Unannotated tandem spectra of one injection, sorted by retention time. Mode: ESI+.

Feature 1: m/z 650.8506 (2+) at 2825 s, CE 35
838.5618: 100; 707.3855: 93; 594.4476: 80; 1071.6348: 76; 463.1425: 18; 1001.5674: 16; 230.1736: 11; 435.2072: 10; 300.0598: 8; 852.7226: 6; 418.1842: 6; 817.1526: 4; 560.4664: 3; 255.1306: 3; 741.5278: 3; 568.7273: 3; 609.5766: 2

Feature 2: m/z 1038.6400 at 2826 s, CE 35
1010.8890: 100; 924.7654: 76; 598.3634: 57; 1018.7075: 55; 1020.6218: 54; 847.8158: 52; 653.3201: 49; 367.2906: 46; 993.7366: 42; 1021.7820: 39; 970.6959: 33; 778.1888: 29; 571.2826: 27; 907.8286: 27; 766.3939: 27; 1009.6086: 26; 799.5485: 26; 823.6350: 26; 942.0458: 26; 990.8387: 23; 760.5233: 22; 806.9509: 20; 902.9104: 18; 698.0184: 17; 892.7355: 16; 477.7713: 16; 562.0468: 16; 966.9285: 15; 822.7944: 15; 937.8042: 15; 510.2222: 13; 891.5981: 13; 951.5222: 13; 351.3204: 12; 575.2792: 11; 855.2374: 10

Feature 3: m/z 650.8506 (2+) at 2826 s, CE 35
707.3872: 100; 838.4299: 94; 594.3780: 83; 1071.5532: 70; 463.1653: 40; 1072.5935: 19; 839.4986: 18; 1001.4842: 17; 708.4757: 15; 595.3631: 10; 230.1150: 10; 300.0852: 9; 435.2902: 8; 741.4211: 5; 418.2009: 5; 560.3299: 5; 689.5367: 4; 804.4885: 4; 464.2843: 3; 255.0405: 3; 1002.5452: 3; 852.5170: 3; 445.2368: 2

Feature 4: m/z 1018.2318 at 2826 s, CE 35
999.9973: 100; 856.1646: 71; 857.5756: 58; 840.3329: 56; 859.3990: 55; 787.6656: 46; 789.4873: 41; 436.0359: 41; 556.4581: 37; 887.2568: 35; 858.6774: 34; 529.5292: 29; 792.8752: 24; 801.4198: 23; 894.9686: 22; 977.7756: 22; 844.5708: 22; 984.8821: 22; 629.1271: 20; 504.3488: 20; 416.3275: 19; 609.3920: 18; 640.4498: 17; 592.5266: 16; 904.2585: 16; 758.6924: 16; 842.7660: 16; 899.2026: 15; 871.6934: 15; 917.4763: 14; 939.5847: 13; 671.8090: 13; 700.5875: 12; 888.0530: 12; 1000.7585: 11; 994.7214: 11

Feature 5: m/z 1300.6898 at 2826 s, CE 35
1071.5569: 100; 594.3339: 80; 838.5123: 70; 1001.5560: 42; 1283.6906: 39; 1282.7646: 15; 1053.6008: 10; 1100.5791: 10; 577.4653: 10; 609.3822: 9; 821.5560: 8; 1168.6567: 8; 827.6007: 5; 1043.4819: 5; 984.6718: 4; 772.3801: 4; 1262.9373: 3; 1263.9949: 3; 820.7169: 3; 861.4595: 3; 707.4431: 3; 741.3759: 2; 365.2504: 2

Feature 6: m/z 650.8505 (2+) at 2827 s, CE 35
838.5607: 100; 707.3986: 85; 1071.4692: 75; 594.4350: 72; 463.1949: 34; 1001.5144: 18; 230.1176: 10; 300.2301: 8; 435.2596: 6; 741.4332: 5; 418.1879: 3; 560.3724: 3; 689.4212: 2; 607.9664: 2

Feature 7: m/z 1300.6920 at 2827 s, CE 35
1071.5616: 100; 838.4965: 73; 594.4167: 72; 1001.5557: 45; 1283.6973: 42; 1282.7188: 17; 609.4503: 11; 1168.6848: 10; 577.2486: 10; 821.5121: 8; 1100.6060: 8; 984.3904: 7; 1053.6891: 6; 1279.2994: 5; 827.3981: 5; 741.5730: 5; 1043.6411: 4; 861.4009: 4; 365.3190: 3; 843.4834: 3; 772.3716: 2; 707.3624: 2

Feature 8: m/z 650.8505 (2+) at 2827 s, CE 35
838.4652: 100; 707.3755: 95; 594.3925: 76; 1071.4729: 66; 463.1540: 38; 839.4553: 19; 1001.5211: 16; 1072.6128: 15; 708.3682: 12; 230.1260: 10; 595.4405: 8; 300.1076: 7; 435.2315: 7; 741.4631: 5; 689.4783: 4; 418.2319: 3; 464.2740: 3; 497.3001: 3; 1002.5989: 3; 861.4910: 2; 804.4647: 2

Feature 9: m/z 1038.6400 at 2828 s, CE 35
1010.6477: 100; 1020.6357: 39; 579.4652: 29; 945.6993: 28; 509.2561: 25; 758.7907: 22; 888.8605: 20; 521.1089: 20; 797.7157: 18; 1021.8738: 18; 551.6873: 16; 763.4741: 16; 478.2462: 15; 993.5548: 15; 865.6797: 12; 923.3660: 11; 925.1288: 11; 499.4435: 11; 639.4371: 10; 967.8302: 9; 568.6294: 9; 910.1642: 6; 823.6575: 6; 682.6069: 5; 875.4542: 5; 947.9966: 4; 812.7261: 4

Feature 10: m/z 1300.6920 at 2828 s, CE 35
1071.5774: 100; 594.3964: 83; 838.4630: 70; 1283.5908: 45; 1001.5771: 42; 1072.6348: 30; 1284.6510: 17; 839.5751: 15; 1282.5322: 13; 821.3946: 13; 609.3658: 12; 1002.6869: 12; 577.3104: 11; 1100.5712: 11; 1053.5471: 9; 595.4296: 9; 861.4443: 9; 827.5001: 6; 984.6300: 6; 1265.8191: 6; 1168.6313: 6; 1101.4279: 5; 707.4012: 4; 772.3623: 4; 610.5970: 4; 1264.0234: 3; 1252.1445: 3; 1043.6301: 3; 1227.7390: 3; 1261.1270: 2; 804.6740: 2; 843.3674: 2; 810.5955: 2

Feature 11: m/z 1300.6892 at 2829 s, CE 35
1071.5280: 100; 594.3474: 72; 838.4566: 69; 1001.4865: 48; 1283.5884: 43; 1282.8650: 22; 1053.5396: 12; 609.4465: 12; 577.3383: 12; 1100.6157: 10; 821.1953: 8; 1281.6764: 8; 1168.6685: 7; 1043.5208: 6; 984.4904: 5; 772.4131: 5; 827.3759: 5; 1264.1167: 4; 861.5796: 4; 1280.9766: 3; 843.4814: 3; 809.6112: 3; 707.4799: 3; 365.1487: 3; 1277.2803: 2; 1250.3385: 2; 871.3029: 2; 1267.2195: 2

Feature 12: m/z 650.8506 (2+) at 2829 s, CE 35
707.3586: 100; 838.4653: 92; 594.3734: 86; 1071.5630: 66; 463.1361: 38; 839.5414: 15; 1072.5826: 14; 1001.5391: 14; 708.4660: 11; 230.1656: 10; 300.0351: 7; 595.4839: 6; 435.3578: 6; 741.4706: 5; 560.4551: 4; 418.2484: 4; 689.3572: 4; 464.2319: 4; 1002.6672: 3; 861.4084: 2; 679.2614: 2

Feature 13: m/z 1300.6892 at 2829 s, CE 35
1071.5688: 100; 594.3955: 77; 838.4791: 68; 1001.5244: 47; 1283.6431: 39; 1072.6942: 30; 1284.6445: 16; 577.3279: 14; 839.4914: 14; 595.3886: 13; 1002.5764: 13; 609.3519: 11; 1282.7383: 11; 1100.5359: 9; 821.5374: 8; 1281.8694: 8; 1168.7495: 8; 1043.5930: 5; 861.4484: 4; 1053.5745: 4; 1054.4979: 4; 1270.4551: 4; 1264.1102: 4; 984.6456: 4; 827.4358: 4; 843.4769: 4; 707.2584: 3; 1169.7603: 3; 804.6794: 3; 805.5944: 3; 772.4982: 3; 1101.6484: 3; 822.6349: 2; 1153.6151: 2; 741.6189: 2; 820.8351: 2

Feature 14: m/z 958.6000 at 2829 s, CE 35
907.7377: 100; 863.5273: 66; 867.9927: 63; 915.9983: 54; 898.7847: 46; 839.4149: 46; 937.0537: 39; 941.0087: 38; 939.7016: 38; 790.6426: 37; 731.7077: 32; 884.4866: 32; 776.5690: 28; 938.4125: 27; 736.9548: 25; 608.0833: 24; 893.9812: 24; 930.2724: 23; 568.3939: 23; 874.4400: 22; 461.5270: 21; 618.1229: 20; 893.3712: 19; 808.3077: 18; 931.2966: 18; 942.3284: 18; 928.4890: 16; 922.5476: 14; 699.5892: 14; 820.3839: 14; 921.7847: 13; 900.0151: 13; 380.3662: 13; 610.4752: 13; 615.4753: 12; 813.3637: 12

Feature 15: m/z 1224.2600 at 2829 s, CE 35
1184.5734: 100; 1164.0161: 54; 1191.2531: 32; 1151.9867: 28; 1146.6421: 24; 1186.1851: 24; 1187.7168: 24; 739.0784: 17; 1205.8015: 17; 1166.8778: 16; 1079.3668: 15; 943.1217: 13; 1061.8833: 12; 523.1649: 12; 887.7584: 10; 1162.9475: 10; 989.5753: 10; 752.4342: 9; 911.7393: 8; 625.4678: 8; 903.4980: 8; 1207.6505: 8; 785.4863: 8; 1118.8971: 8; 640.4773: 7; 877.3405: 6; 655.4498: 6; 979.9601: 6; 528.6898: 6; 1194.8330: 5; 908.5663: 5; 994.6825: 5; 1078.7056: 5; 857.8269: 5; 853.5938: 4; 1152.6752: 4

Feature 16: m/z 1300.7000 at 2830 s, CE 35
1071.5590: 100; 594.3823: 77; 838.4807: 74; 1001.5601: 47; 1283.6089: 41; 1072.6318: 32; 1284.7507: 16; 839.6027: 15; 1002.5372: 14; 1282.6272: 13; 609.4397: 13; 1100.5291: 11; 821.3719: 10; 595.3278: 10; 577.5026: 9; 1168.5767: 9; 1053.6018: 7; 1264.1240: 7; 827.5016: 6; 1101.6306: 5; 861.4473: 4; 1169.7274: 4; 984.7629: 4; 1207.4028: 4; 576.8546: 4; 1043.6938: 3; 888.0685: 3; 772.5178: 3; 805.4451: 3; 365.3474: 3; 1281.7726: 3; 1276.8551: 3; 888.9042: 3; 1280.8671: 3; 741.4562: 3; 843.4070: 3

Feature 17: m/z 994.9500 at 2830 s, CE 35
978.4688: 100; 946.2200: 53; 929.5770: 35; 563.5634: 26; 976.9343: 16; 620.2291: 12; 907.5568: 12; 836.6210: 10; 784.5590: 10; 572.1523: 9; 745.5280: 9; 922.8055: 8; 775.7137: 8; 676.6747: 7; 502.3362: 7; 588.5453: 6; 782.8007: 5; 475.2033: 5; 779.9038: 4; 625.5013: 4

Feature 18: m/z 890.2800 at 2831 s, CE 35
696.0212: 100; 871.4874: 78; 813.3060: 50; 863.0595: 38; 870.4575: 38; 774.4479: 33; 805.1426: 33; 856.5328: 32; 821.5692: 29; 592.9491: 28; 722.9853: 27; 810.4715: 25; 577.0172: 25; 621.0018: 23; 561.9570: 23; 580.3728: 23; 872.8875: 23; 389.8754: 23; 882.7141: 22; 757.8636: 22; 838.7746: 22; 769.2231: 21; 815.3976: 21; 837.7404: 21; 731.6104: 19; 853.0673: 18; 772.3090: 17; 868.7754: 17; 345.0538: 16; 802.1824: 16; 318.8884: 15; 465.3823: 15; 635.9980: 14; 487.2571: 13; 629.7983: 13; 661.7618: 12

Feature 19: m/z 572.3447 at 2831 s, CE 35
473.3291: 100; 376.2603: 44; 441.3046: 28; 554.4206: 24; 245.0093: 11; 197.0202: 4; 413.3582: 4; 217.1349: 4; 294.2609: 3

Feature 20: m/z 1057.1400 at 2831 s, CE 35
1021.6863: 100; 1003.6021: 57; 1001.6616: 43; 1014.6104: 24; 710.4620: 21; 904.9972: 20; 1013.5083: 17; 998.5596: 16; 908.4059: 14; 1020.5338: 14; 1016.7529: 14; 946.8788: 12; 891.8054: 10; 763.1899: 9; 997.2845: 9; 1043.6958: 9; 883.7869: 9; 1039.7584: 9; 538.4318: 9; 488.2152: 9; 756.9575: 8; 583.5613: 8; 1034.3566: 8; 823.2635: 7; 511.1763: 7; 1029.5619: 6; 855.6532: 5; 755.0184: 5; 475.4184: 4; 1033.3883: 4; 994.4220: 3; 853.5388: 3; 512.5421: 3; 880.7339: 3; 1040.5125: 3

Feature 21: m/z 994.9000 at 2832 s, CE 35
882.5671: 100; 609.3576: 89; 836.8087: 56; 631.4149: 45; 592.5255: 43; 607.5024: 40; 978.0261: 31; 608.4177: 29; 450.3085: 28; 949.9922: 26; 976.9148: 25; 637.5938: 24; 781.7708: 23; 886.2565: 22; 954.6187: 21; 721.9578: 21; 639.6514: 13

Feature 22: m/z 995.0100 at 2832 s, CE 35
527.8331: 100; 977.4932: 71; 934.3871: 45; 679.4095: 39; 847.7778: 39; 866.5878: 25; 967.7848: 25; 929.5696: 24; 284.0820: 23; 800.5073: 19; 562.6671: 18; 548.6272: 15

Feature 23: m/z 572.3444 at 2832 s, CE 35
473.3524: 100; 376.2473: 46; 441.2902: 27; 554.4738: 21; 245.1579: 9; 196.9795: 5; 413.3618: 4; 217.1677: 4; 294.2460: 2

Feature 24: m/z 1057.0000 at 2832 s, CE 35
1034.2195: 100; 1002.6813: 73; 512.3988: 43; 1027.8873: 40; 1019.3336: 38; 936.4800: 36; 672.6234: 32; 968.8960: 32; 976.0663: 30; 742.1416: 30; 714.6345: 29; 710.6387: 26; 577.6343: 23; 970.3656: 22; 702.0763: 21; 1012.4852: 20; 992.2368: 20; 907.2582: 19; 858.3920: 17; 826.2875: 15; 818.0703: 14; 947.5573: 13; 1038.7092: 13; 1039.8679: 13; 955.5758: 12; 865.9875: 12; 939.8400: 11; 887.8966: 10; 917.7053: 10; 1042.6210: 10; 825.6082: 10; 622.6960: 9; 384.9603: 9; 846.5278: 9; 583.5498: 9; 1035.1423: 8

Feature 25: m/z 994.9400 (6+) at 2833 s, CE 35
1941.0319: 100; 1970.7069: 47; 1999.1998: 31; 1996.2908: 22; 1965.3381: 22; 1961.3035: 15; 1954.3541: 15; 1936.9427: 13; 1956.5087: 12; 1933.2633: 11; 1798.5891: 11; 1990.1923: 9; 1997.4635: 9; 1998.1975: 9; 1974.3298: 7; 1955.1715: 7; 1929.5568: 7; 1963.1008: 7; 1915.3195: 7; 1985.0040: 6; 1962.1013: 5; 1992.7904: 5; 1969.4519: 5; 1889.5668: 5; 1995.6866: 4; 1952.8142: 4; 1951.6136: 4; 1844.9098: 4; 1989.3392: 4; 1987.2799: 4; 1947.3601: 4; 1902.6036: 3; 1966.3043: 3; 1865.8615: 3; 1897.8186: 3; 1832.0922: 2

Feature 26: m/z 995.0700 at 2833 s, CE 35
965.5466: 100; 978.0625: 15; 764.5215: 11; 976.1893: 9; 725.5280: 8; 882.5734: 7; 949.4524: 7; 898.7240: 5; 822.5112: 5; 752.7789: 5; 770.7442: 4; 967.4890: 4; 278.1161: 4; 673.4908: 3; 959.7942: 3; 810.7437: 3; 303.1528: 3; 798.4792: 2; 926.6641: 2

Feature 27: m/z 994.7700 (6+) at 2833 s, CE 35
1996.8055: 100; 1959.5320: 92; 1967.1693: 91; 1992.9240: 83; 1944.3976: 55; 1985.1677: 50; 1939.7546: 43; 1847.3002: 39; 1790.4840: 38; 1947.6873: 35; 1888.7375: 35; 1837.9613: 34; 1898.4396: 26; 1924.9182: 23; 1970.0448: 21; 1991.4398: 18; 1989.1458: 17; 1865.2218: 17; 1916.5730: 16; 1946.3680: 14; 1899.8768: 14; 1917.6552: 13; 1844.6868: 13; 1979.2020: 13; 1902.8815: 12; 1964.7787: 12; 1741.0946: 12; 1999.4117: 11; 1903.7209: 11; 1941.7858: 9; 1974.9685: 9; 1931.5787: 9; 1971.8649: 9; 1912.7229: 9; 1674.7872: 9; 1990.7849: 8

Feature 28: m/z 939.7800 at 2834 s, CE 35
890.4833: 100; 795.1266: 23; 623.0756: 17; 923.9163: 16; 792.6467: 16; 573.2267: 12; 921.3303: 10; 905.6835: 10; 695.4546: 9; 669.3385: 9; 616.7407: 8; 922.5946: 7; 802.3700: 6; 651.9522: 6; 597.5983: 6; 577.3924: 5; 453.4269: 5; 793.5974: 4; 511.8820: 4; 343.1177: 3

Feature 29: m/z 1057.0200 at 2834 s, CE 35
912.6882: 100; 784.8555: 88; 1010.1956: 81; 931.2412: 71; 882.9437: 66; 1040.7943: 62; 1042.1544: 56; 950.8379: 54; 743.5203: 53; 897.5999: 52; 497.9443: 51; 864.4564: 49; 1005.0396: 49; 845.4144: 45; 982.0515: 45; 856.3141: 43; 805.9598: 35; 852.7394: 34; 533.1490: 33; 887.2736: 32; 633.1462: 31; 997.2627: 29; 888.4253: 27; 426.4136: 26; 658.5376: 25; 1021.1143: 23; 1038.9592: 23; 1027.5427: 21; 536.7754: 19; 748.6738: 18; 908.6626: 17; 476.1080: 16; 992.5239: 16; 956.7008: 15; 558.6583: 12; 641.7035: 10

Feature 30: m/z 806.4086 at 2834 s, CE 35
641.3699: 100; 491.3606: 72; 638.4562: 33; 613.4633: 19; 326.2331: 16; 542.3453: 10; 623.4108: 10; 524.2668: 10; 788.4547: 9; 473.2521: 9; 397.2900: 7; 735.4242: 6; 471.2693: 6; 425.3960: 4; 445.3526: 3; 570.4426: 3; 374.1493: 3; 453.0937: 3; 382.1479: 2; 499.3410: 2

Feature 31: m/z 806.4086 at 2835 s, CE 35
641.3701: 100; 491.2781: 75; 638.3690: 37; 642.3651: 34; 492.4003: 19; 639.3852: 17; 326.1086: 17; 613.3542: 14; 542.3792: 13; 473.3167: 11; 788.4318: 9; 623.4290: 9; 524.2688: 8; 397.1884: 7; 614.3751: 6; 735.4338: 5; 471.2983: 5; 445.2398: 5; 789.4855: 4; 316.1284: 3; 525.3470: 3; 227.1256: 3; 453.2832: 3; 624.4142: 3; 382.0914: 3; 570.2651: 3; 472.5288: 3; 374.2525: 3; 543.3984: 3; 736.3912: 2; 415.2076: 2; 327.3112: 2

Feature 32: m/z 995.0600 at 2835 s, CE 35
978.8291: 100; 966.7000: 56; 882.6136: 35; 789.0592: 32; 750.2643: 29; 775.6105: 27; 963.3572: 24; 863.1798: 22; 898.7124: 20; 483.9630: 18; 864.9751: 17; 505.1015: 16; 973.6675: 12; 929.3502: 8

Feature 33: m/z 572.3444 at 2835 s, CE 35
473.3499: 100; 376.2454: 41; 441.3774: 25; 554.4734: 21; 245.1091: 11; 413.3754: 5; 196.9695: 4; 217.1407: 3

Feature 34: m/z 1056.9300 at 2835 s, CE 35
1027.8794: 100; 1023.0060: 53; 1041.6499: 39; 899.2045: 33; 972.0872: 32; 1045.2041: 31; 1021.1555: 26; 1037.0887: 24; 885.1172: 21; 1012.7148: 21; 994.2737: 20; 748.1835: 18; 888.0758: 17; 574.3876: 17; 1023.8318: 14; 908.8689: 13; 576.5376: 13; 760.2239: 12; 758.5135: 11; 1026.0015: 11; 1038.8413: 10; 910.0570: 8; 928.6143: 7; 997.8557: 7; 811.7828: 6; 1040.9204: 6; 471.0991: 6; 853.6395: 6; 870.4655: 6; 457.2613: 5; 448.2180: 5; 874.4272: 4; 809.6046: 4; 844.7943: 4; 1030.8877: 4; 927.3901: 4

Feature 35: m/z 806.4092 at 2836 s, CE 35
641.3599: 100; 491.3013: 65; 638.4346: 36; 613.4559: 14; 326.2176: 13; 473.2731: 11; 542.3791: 9; 623.4396: 9; 788.4770: 8; 524.3233: 7; 735.4907: 7; 471.3010: 6; 397.3028: 5; 227.0645: 4; 445.4637: 3; 374.2070: 3; 570.5247: 3; 382.1920: 2; 316.2124: 2; 760.4102: 2

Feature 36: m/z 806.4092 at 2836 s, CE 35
641.3561: 100; 491.2479: 81; 642.4209: 43; 638.4151: 40; 492.3700: 24; 613.3831: 19; 326.0947: 17; 639.4285: 16; 542.2668: 13; 623.3844: 12; 473.2594: 11; 524.2070: 9; 397.2117: 8; 788.3422: 8; 614.3338: 6; 445.3567: 5; 474.4313: 5; 789.4228: 5; 471.2672: 4; 735.4655: 4; 543.4415: 4; 227.0671: 4; 525.3311: 3; 453.2857: 3; 624.4720: 3; 327.0498: 3; 472.3879: 3; 526.3168: 3; 316.2024: 3; 552.3116: 3; 496.3282: 2

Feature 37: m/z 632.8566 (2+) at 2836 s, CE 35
952.6326: 100; 550.3787: 27; 469.4410: 25; 313.2007: 19; 1052.6409: 17; 476.8126: 16; 1099.5989: 15; 536.4796: 14; 779.4639: 13; 582.4672: 13; 541.7830: 12; 953.7206: 11; 796.4569: 11; 610.0039: 10; 809.6004: 9; 468.3787: 7; 666.2658: 7; 683.4584: 6; 624.0960: 6; 615.3532: 4; 526.8252: 4; 1100.7317: 4; 574.5569: 4; 938.6937: 4; 762.4536: 3; 695.5952: 3; 1053.5385: 3; 778.7421: 3; 935.7178: 2; 527.8985: 2; 570.2495: 2; 493.7584: 2; 456.2004: 2; 649.4138: 2; 533.2498: 2

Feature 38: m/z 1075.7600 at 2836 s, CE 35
901.4266: 100; 1036.1779: 78; 979.7382: 43; 1037.0442: 43; 686.3858: 39; 661.3283: 37; 905.0739: 31; 965.1193: 23; 1011.1191: 22; 718.9244: 20; 757.5061: 20; 794.8741: 19; 909.5591: 17; 987.3108: 17; 921.7406: 16; 953.5979: 15; 1058.7012: 13; 899.4852: 12; 622.3300: 11; 902.1140: 11; 946.6121: 10; 783.5078: 10; 682.3934: 9; 865.5732: 9; 898.8286: 8; 968.8115: 8; 599.4030: 8; 639.3269: 7; 427.5114: 7; 888.7615: 6; 703.4454: 6; 426.1905: 5; 581.1897: 5; 784.1727: 5; 947.9297: 4; 537.5839: 4

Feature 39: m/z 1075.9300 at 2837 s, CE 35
1035.1265: 100; 1054.5826: 83; 901.5586: 69; 754.4839: 66; 1037.2983: 56; 1053.0471: 54; 1032.1754: 51; 1052.2102: 50; 742.3821: 45; 864.1896: 30; 682.7473: 27; 1047.6515: 25; 997.1978: 25; 1040.9171: 23; 730.6926: 23; 857.2920: 23; 791.9429: 22; 863.4257: 22; 1049.4928: 20; 819.9427: 20; 962.0626: 19; 1061.9114: 18; 441.4871: 18; 748.2697: 17; 972.9122: 17; 967.5743: 17; 1064.3716: 16; 715.5743: 16; 1043.1614: 15; 977.9060: 15; 1011.8048: 14; 759.0172: 12; 1006.7554: 12; 546.2701: 12; 825.4620: 11; 763.7271: 11

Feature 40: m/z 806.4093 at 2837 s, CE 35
641.3231: 100; 491.2607: 70; 638.4395: 38; 326.2469: 15; 613.4130: 13; 473.2543: 12; 542.3585: 10; 788.3972: 10; 623.4077: 10; 524.3007: 7; 397.3292: 7; 445.2975: 5; 471.3256: 4; 570.3654: 4; 499.2852: 4; 453.1097: 3; 227.1402: 3; 735.3999: 3; 374.1672: 2; 425.2800: 2; 544.4180: 2; 316.0723: 2

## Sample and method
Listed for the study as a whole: food metagenome, blank sample
MS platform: LTQ-FT (Thermo Fisher Scientific)
Run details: organism: food metagenome; food: Cheeses (processed)
Project: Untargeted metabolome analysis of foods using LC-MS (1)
